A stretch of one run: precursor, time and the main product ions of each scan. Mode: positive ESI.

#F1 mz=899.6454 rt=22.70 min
339.328/1 617.389/1 897.603/1 899.646/100

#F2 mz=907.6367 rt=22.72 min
595.333/1 596.336/1 907.636/100

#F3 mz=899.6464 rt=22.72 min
339.328/2 617.389/1 897.266/1 897.601/1 899.647/100

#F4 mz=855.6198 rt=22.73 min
852.906/2 853.241/3 853.576/3 853.910/2 855.621/100

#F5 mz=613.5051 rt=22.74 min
610.910/1 611.415/5 611.917/4 613.504/100

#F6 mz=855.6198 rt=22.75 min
226.953/1 645.385/1 852.906/3 853.240/5 853.575/5
853.909/3 855.620/100

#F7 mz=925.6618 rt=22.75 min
645.419/1 855.617/1 923.611/7 925.661/100

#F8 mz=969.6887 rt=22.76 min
309.280/1 689.446/1 761.472/1 769.512/1 933.666/1
967.638/10 967.697/2 969.688/100

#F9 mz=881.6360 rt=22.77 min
811.595/1 879.600/1 881.635/100

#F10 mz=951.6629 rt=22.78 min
639.359/2 949.633/1 949.718/1 951.662/100

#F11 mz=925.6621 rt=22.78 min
226.952/1 923.614/6 923.676/1 925.661/100

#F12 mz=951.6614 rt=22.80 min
639.357/2 640.361/1 949.718/1 951.664/100

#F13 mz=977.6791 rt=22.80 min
639.358/2 711.380/1 755.493/1 977.685/100

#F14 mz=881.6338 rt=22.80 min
90.977/1 838.228/1 879.601/3 879.657/1 881.635/100

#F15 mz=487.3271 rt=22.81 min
485.383/1 487.327/100

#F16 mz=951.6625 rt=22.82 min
639.359/2 640.362/1 949.719/1 951.663/100

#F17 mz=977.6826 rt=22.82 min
639.359/1 683.473/1 711.380/1 755.495/1 977.686/100

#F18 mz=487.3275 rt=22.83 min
485.382/1 487.326/100

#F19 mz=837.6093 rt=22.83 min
835.573/3 835.644/1 837.609/100

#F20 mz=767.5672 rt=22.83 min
226.954/1 632.422/2 632.924/1 698.458/1 698.961/1
699.469/3 699.969/2 700.470/1 731.493/2 731.999/1
764.999/1 765.507/28 766.009/28 767.566/100

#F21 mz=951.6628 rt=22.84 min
639.358/2 640.362/1 949.644/1 949.719/1 951.663/100

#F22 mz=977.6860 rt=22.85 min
639.359/2 711.377/1 755.493/1 975.676/1 977.686/100

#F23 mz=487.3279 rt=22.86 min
453.373/1 485.391/1 487.326/100

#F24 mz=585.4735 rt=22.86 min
582.909/1 583.406/2 583.454/2 585.473/100

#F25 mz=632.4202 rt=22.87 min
295.189/1 353.231/1 629.501/1 630.378/1 630.417/1
630.502/5 630.918/1 632.421/100

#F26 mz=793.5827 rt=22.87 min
791.548/5 791.588/9 793.582/100

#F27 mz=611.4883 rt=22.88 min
609.472/1 611.488/100

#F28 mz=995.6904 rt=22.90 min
683.385/2 993.663/2 993.743/1 995.691/100

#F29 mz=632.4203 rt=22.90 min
309.282/1 629.500/2 630.418/1 630.502/13 632.421/100

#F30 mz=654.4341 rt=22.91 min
653.430/1 653.498/2 654.433/100 654.505/1

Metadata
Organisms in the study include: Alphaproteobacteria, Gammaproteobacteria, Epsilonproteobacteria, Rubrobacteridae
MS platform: maXis
Sample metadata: extract: acetone extract of biomass; material: bacterial cells; method: C18 reversed phase, positive ESI, maXis QToF
Dataset: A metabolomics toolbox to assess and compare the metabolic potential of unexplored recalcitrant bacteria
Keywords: recalcitrant bacteria, marine bacteria, soil bacteria, novel bacteria species
